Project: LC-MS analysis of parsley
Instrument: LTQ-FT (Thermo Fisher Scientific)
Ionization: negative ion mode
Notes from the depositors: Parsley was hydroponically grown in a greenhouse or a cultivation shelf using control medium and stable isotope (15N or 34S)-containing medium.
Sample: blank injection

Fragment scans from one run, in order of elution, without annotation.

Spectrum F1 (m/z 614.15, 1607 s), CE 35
> 614.48: 1000
> 604.51: 238
> 600.07: 293
> 595.81: 142
> 569.97: 413
> 568.72: 157
> 567.91: 147
> 566.93: 256
> 552.72: 226
> 540.40: 858
> 533.96: 207
> 525.97: 163
> 500.04: 256
> 306.07: 323

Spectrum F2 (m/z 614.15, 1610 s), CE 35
> 605.51: 502
> 596.03: 1000
> 591.54: 263
> 585.56: 586
> 583.75: 492
> 569.50: 241
> 567.81: 588
> 545.51: 464
> 542.65: 154
> 526.50: 507

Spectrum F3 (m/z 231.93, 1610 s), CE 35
> 214.09: 42
> 187.91: 1000
> 185.88: 44
> 143.74: 36

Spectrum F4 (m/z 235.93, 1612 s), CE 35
> 222.00: 28
> 220.99: 903
> 215.88: 44
> 191.79: 1000
> 190.20: 23
> 147.97: 124
> 146.88: 29
> 145.95: 940
> 101.97: 48

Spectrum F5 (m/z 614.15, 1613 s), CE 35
> 598.50: 103
> 596.00: 1000
> 590.90: 323
> 552.31: 101
> 523.93: 340
> 498.14: 370
> 416.02: 253

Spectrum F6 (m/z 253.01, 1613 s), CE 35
> 208.91: 22
> 206.98: 1000

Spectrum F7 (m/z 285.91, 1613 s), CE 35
> 258.12: 34
> 250.24: 22
> 247.98: 64
> 242.07: 52
> 241.32: 40
> 239.91: 1000
> 215.04: 28
> 190.09: 25

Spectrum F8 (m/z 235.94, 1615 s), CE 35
> 220.95: 697
> 191.80: 1000
> 147.97: 138
> 145.91: 964

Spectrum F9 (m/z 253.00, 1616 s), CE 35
> 209.09: 22
> 207.00: 1000

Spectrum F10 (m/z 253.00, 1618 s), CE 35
> 208.92: 24
> 206.98: 1000

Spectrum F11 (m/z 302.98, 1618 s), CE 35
> 285.08: 74
> 258.97: 23
> 257.00: 1000
> 127.10: 26

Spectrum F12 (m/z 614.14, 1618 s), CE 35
> 604.57: 500
> 595.83: 870
> 594.74: 246
> 577.99: 576
> 567.61: 1000
> 542.05: 234
> 538.23: 327
> 529.85: 306
> 525.90: 144
> 482.72: 156
> 288.06: 98
